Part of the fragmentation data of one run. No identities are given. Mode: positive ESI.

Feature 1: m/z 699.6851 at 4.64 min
strong (>30%): 360.323 361.326 362.329

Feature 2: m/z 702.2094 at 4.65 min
strong (>30%): 355.069 371.105 429.088 702.211
medium (5-30%): 223.066 267.001 281.052 297.088 341.019 445.121 463.141 651.118 667.173
weak (<5%): 147.069 207.032 299.059 359.031 363.073 364.333 503.097 519.155 685.361

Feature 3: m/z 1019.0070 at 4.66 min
strong (>30%): 344.348 681.680
medium (5-30%): 1019.014
weak (<5%): 343.349 695.507

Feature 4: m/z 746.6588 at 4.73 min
strong (>30%): 360.321 409.327
medium (5-30%): 746.661

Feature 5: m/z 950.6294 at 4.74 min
strong (>30%): 950.629
medium (5-30%): 259.169 691.342 709.356 747.406 765.417 803.469 821.480 859.529
weak (<5%): 415.173 471.235 527.302 543.294 599.357 621.306 655.414 785.456 841.525 877.544 897.582 915.587 933.598

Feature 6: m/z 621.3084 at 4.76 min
strong (>30%): 509.183 621.305
medium (5-30%): 223.052 271.206 279.114 335.177 453.121 565.244
weak (<5%): 215.143 241.063 241.196 243.174 297.124 377.093 397.058 433.153 619.322

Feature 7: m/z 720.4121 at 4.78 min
strong (>30%): 720.409
medium (5-30%): 100.114 621.304
weak (<5%): 83.087 509.181 565.248 605.547 718.097

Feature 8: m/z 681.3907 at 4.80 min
strong (>30%): 621.307
medium (5-30%): 59.063 335.175 453.119 509.183 565.243 622.306
weak (<5%): 223.052 271.205 279.114

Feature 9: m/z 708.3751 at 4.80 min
strong (>30%): 708.372
medium (5-30%): 88.078 621.308
weak (<5%): 335.172 453.123 509.185 565.235

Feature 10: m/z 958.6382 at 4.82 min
strong (>30%): 621.306 958.635
medium (5-30%): 509.181 565.244
weak (<5%): 335.176

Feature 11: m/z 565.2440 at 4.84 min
strong (>30%): 509.183 565.244
medium (5-30%): 223.053 271.206 279.113 335.177 453.119
weak (<5%): 205.039 215.142 241.063 297.124 397.056 413.324 431.335

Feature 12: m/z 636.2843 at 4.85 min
strong (>30%): 184.073 283.232 442.303 521.443 576.240 601.475 621.300

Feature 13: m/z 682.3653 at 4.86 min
strong (>30%): 622.311 682.366
medium (5-30%): 509.184 510.188 565.242 566.249 621.303
weak (<5%): 59.063 223.051 272.211 335.175 336.183 453.125 454.130 623.308

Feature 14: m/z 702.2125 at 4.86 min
strong (>30%): 341.016 355.069 371.101 429.084 445.114 643.288 644.291 702.208
medium (5-30%): 223.063 266.999 281.050 297.082 315.088 667.170
weak (<5%): 73.048 149.047 207.029 324.984 339.035 503.101 519.139 685.214

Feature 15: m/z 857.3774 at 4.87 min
strong (>30%): 237.082 857.379
medium (5-30%): 195.035 672.500
weak (<5%): 116.969 643.276

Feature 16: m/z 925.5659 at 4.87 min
strong (>30%): 648.502
medium (5-30%): 304.174 305.176 362.276 621.299 622.310 647.493 838.443 908.533
weak (<5%): 113.063 287.155 566.235 623.315 828.682 908.451 908.585

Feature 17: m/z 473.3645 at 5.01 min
strong (>30%): 195.037 237.083 279.093 313.275 455.352
medium (5-30%): 59.064 116.968 117.037 134.978 152.991 232.993 237.095 293.000 313.292 413.262 413.286 438.361 473.364
weak (<5%): 99.027 201.048 385.164 456.383

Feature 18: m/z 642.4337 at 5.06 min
strong (>30%): 625.406 642.437
medium (5-30%): 105.070 385.295
weak (<5%): 129.053 505.332 505.355 607.485 625.311

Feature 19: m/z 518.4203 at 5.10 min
strong (>30%): 100.113 460.430 518.421
medium (5-30%): 83.083 195.038 221.160 323.225 324.302 459.425 460.411 483.403 501.306
weak (<5%): 356.371

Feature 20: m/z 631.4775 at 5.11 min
strong (>30%): 59.063 443.363 555.411 572.376 573.426
medium (5-30%): 73.048 195.034 195.041 366.339 426.405 443.394 571.399 572.402
weak (<5%): 253.089

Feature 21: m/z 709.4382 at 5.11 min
strong (>30%): 707.323 709.444
medium (5-30%): 88.077 89.079 184.068 195.041 237.087 262.253 263.250 263.262 282.278 427.013 622.313

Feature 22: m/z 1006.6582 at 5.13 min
strong (>30%): 1006.656
medium (5-30%): 623.502 709.314 765.370 821.444 944.450
weak (<5%): 415.170 487.193 543.249 563.211 599.318 635.246 653.248 653.270 675.343 691.314 731.407 747.365 765.400 943.462 944.487 946.514

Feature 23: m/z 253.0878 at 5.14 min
strong (>30%): 59.063 116.968 195.036
medium (5-30%): 134.978 253.090
weak (<5%): 88.938 114.952 152.989

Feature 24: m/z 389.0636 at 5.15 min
strong (>30%): 116.968 195.036
medium (5-30%): 371.052 389.065
weak (<5%): 134.979 152.988

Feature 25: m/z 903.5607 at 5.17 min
strong (>30%): 624.503 625.508 626.510
medium (5-30%): 286.989 313.270 623.507 624.535 886.512 886.537
weak (<5%): 624.470 626.550 718.456 818.504

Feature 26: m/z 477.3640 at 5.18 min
strong (>30%): 59.063 195.039
medium (5-30%): 276.225

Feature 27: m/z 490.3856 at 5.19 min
strong (>30%): 100.114 455.351
medium (5-30%): 117.036 129.053 196.031 199.116 339.281
weak (<5%): 71.088 83.087 237.082

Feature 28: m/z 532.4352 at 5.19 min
strong (>30%): 100.113 195.039 532.435
medium (5-30%): 116.969

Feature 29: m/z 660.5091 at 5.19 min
strong (>30%): 184.073 660.509
medium (5-30%): 519.438
weak (<5%): 125.000 366.363

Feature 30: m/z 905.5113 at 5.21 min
strong (>30%): 599.500 905.506
medium (5-30%): 313.275 645.478 711.499
weak (<5%): 253.087 283.014 283.033 623.506 711.462

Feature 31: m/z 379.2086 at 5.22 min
strong (>30%): 149.026 195.035 214.956 258.962 280.098
medium (5-30%): 101.115 116.969 196.937 217.019 217.028 256.964 279.091 344.315
weak (<5%): 100.105

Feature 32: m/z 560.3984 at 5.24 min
strong (>30%): 195.035
medium (5-30%): 116.970 366.371 507.438 525.434

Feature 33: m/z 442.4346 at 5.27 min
strong (>30%): 59.063 442.431
weak (<5%): 100.109 165.088 343.072 425.281

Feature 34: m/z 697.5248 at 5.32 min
strong (>30%): 697.519
medium (5-30%): 514.456 638.445
weak (<5%): 146.983 474.459 546.389 680.455

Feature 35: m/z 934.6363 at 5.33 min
strong (>30%): 749.421 934.631
medium (5-30%): 415.173 471.235 527.297 563.224 581.234 583.359 619.285 637.297 675.347 693.360 731.411 805.482 861.545
weak (<5%): 219.174 639.421 787.472 843.534 899.597 917.607 931.623

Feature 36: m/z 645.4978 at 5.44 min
strong (>30%): 645.492
medium (5-30%): 195.039 253.085 457.379 496.440 515.418 569.448 587.469 627.474
weak (<5%): 59.063 149.068 279.092 344.219 380.357 426.356 438.394 482.426 524.961 569.419 585.133 587.174 587.438

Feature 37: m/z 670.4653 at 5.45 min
strong (>30%): 653.436 670.462
medium (5-30%): 119.086 519.363
weak (<5%): 385.293 533.343

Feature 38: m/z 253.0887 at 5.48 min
strong (>30%): 59.063 116.969 195.036
medium (5-30%): 253.089
weak (<5%): 88.937 114.954 134.979 152.989

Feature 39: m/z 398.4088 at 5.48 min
strong (>30%): 59.063 398.408
medium (5-30%): 340.356 363.220
weak (<5%): 58.887 58.900 59.084 161.133 338.961 340.377 380.300 381.213 381.364

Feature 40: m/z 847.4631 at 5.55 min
strong (>30%): 750.580
medium (5-30%): 195.036 662.608 830.539
weak (<5%): 401.192 587.521 713.583 789.616

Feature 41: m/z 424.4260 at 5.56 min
strong (>30%): 59.063 424.425
medium (5-30%): 149.025 239.151
weak (<5%): 100.112 167.035 195.036 303.971 407.241 407.330

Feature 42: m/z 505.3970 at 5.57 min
strong (>30%): 59.063 505.398
medium (5-30%): 195.037 311.175
weak (<5%): 195.053

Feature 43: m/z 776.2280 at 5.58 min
strong (>30%): 355.068 371.101 776.225
medium (5-30%): 223.064 266.998 281.050 297.081 341.016 429.086 445.116 503.107 591.523 741.191
weak (<5%): 207.031 221.085 299.064 389.110 415.038 519.128 589.517 590.508 773.763

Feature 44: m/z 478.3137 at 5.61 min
strong (>30%): 100.113 478.318
medium (5-30%): 59.066 83.087 88.079 174.126 195.040 297.074 475.195

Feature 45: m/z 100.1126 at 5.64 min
strong (>30%): 55.057 83.088 100.114
weak (<5%): 53.041

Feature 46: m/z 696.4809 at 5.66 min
strong (>30%): 679.452 696.479
medium (5-30%): 119.085 133.065 545.381 661.438
weak (<5%): 279.117 529.371 679.499 679.554

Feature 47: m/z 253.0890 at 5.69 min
strong (>30%): 59.063 116.968 195.036
medium (5-30%): 253.088
weak (<5%): 88.937 114.954 134.978 152.989

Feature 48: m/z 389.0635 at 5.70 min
strong (>30%): 195.036
medium (5-30%): 116.968 371.054 389.063
weak (<5%): 134.978

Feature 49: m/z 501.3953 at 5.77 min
strong (>30%): 341.300 483.384
medium (5-30%): 117.037 199.115 397.025 409.340 409.356 501.390
weak (<5%): 115.019 143.094 217.122 256.978 375.975 396.980 397.008 427.350

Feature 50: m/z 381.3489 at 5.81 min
strong (>30%): 303.975 381.350
medium (5-30%): 81.071 149.023 159.131 161.137 195.033 219.872 219.887 245.218 255.205 260.953 364.003
weak (<5%): 123.123 133.107 135.120

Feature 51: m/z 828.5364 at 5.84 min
strong (>30%): 308.292 603.530
medium (5-30%): 184.073 265.250 309.296 313.272 339.286 352.285 459.207 547.493 551.494 569.511 569.553 569.577 648.588 729.549 731.597 741.456 748.603 792.654 810.632 810.670

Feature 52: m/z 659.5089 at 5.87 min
strong (>30%): 659.510
medium (5-30%): 59.063 471.398 583.455 601.457
weak (<5%): 149.075 394.363 394.375 495.458 624.510 657.375

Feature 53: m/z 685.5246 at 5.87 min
strong (>30%): 685.525
medium (5-30%): 59.064 497.410 609.463 627.473 668.455
weak (<5%): 119.085 149.072 341.022 349.336 420.381 429.100 430.084 534.385 548.364 668.819 683.349

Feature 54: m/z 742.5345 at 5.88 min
strong (>30%): 599.499 742.532
medium (5-30%): 184.074 313.271 627.530 724.576 725.516
weak (<5%): 264.264 285.249 287.245 421.270 545.451 563.471 601.493 601.537 707.514 707.558 724.599 725.578

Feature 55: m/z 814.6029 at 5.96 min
strong (>30%): 629.541 756.550
medium (5-30%): 184.073 627.529 628.535
weak (<5%): 341.303 342.308

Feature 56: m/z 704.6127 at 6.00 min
strong (>30%): 184.074 185.077
medium (5-30%): 125.001 686.563
weak (<5%): 86.098 702.316

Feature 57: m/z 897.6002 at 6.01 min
strong (>30%): 703.571
medium (5-30%): 184.073 897.596

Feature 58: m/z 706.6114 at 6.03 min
strong (>30%): 184.074 185.077
medium (5-30%): 186.078
weak (<5%): 125.000 187.081 688.568

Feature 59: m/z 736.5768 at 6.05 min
strong (>30%): 736.580
medium (5-30%): 184.073
weak (<5%): 124.998 282.279 542.493 551.493 577.524 595.469 611.262 693.444 719.594

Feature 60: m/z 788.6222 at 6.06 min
strong (>30%): 603.531
medium (5-30%): 647.502
weak (<5%): 184.074 265.253 339.289 352.284

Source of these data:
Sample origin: Mus musculus
Sample: time: 36 weeks of age; method: QTOF positive mode; treatment: high-fat diet (54% kcal lard); material: sciatic nerve; genotype: db/+ heterozygote; strain: BKS (C57BLKS/J)
Study: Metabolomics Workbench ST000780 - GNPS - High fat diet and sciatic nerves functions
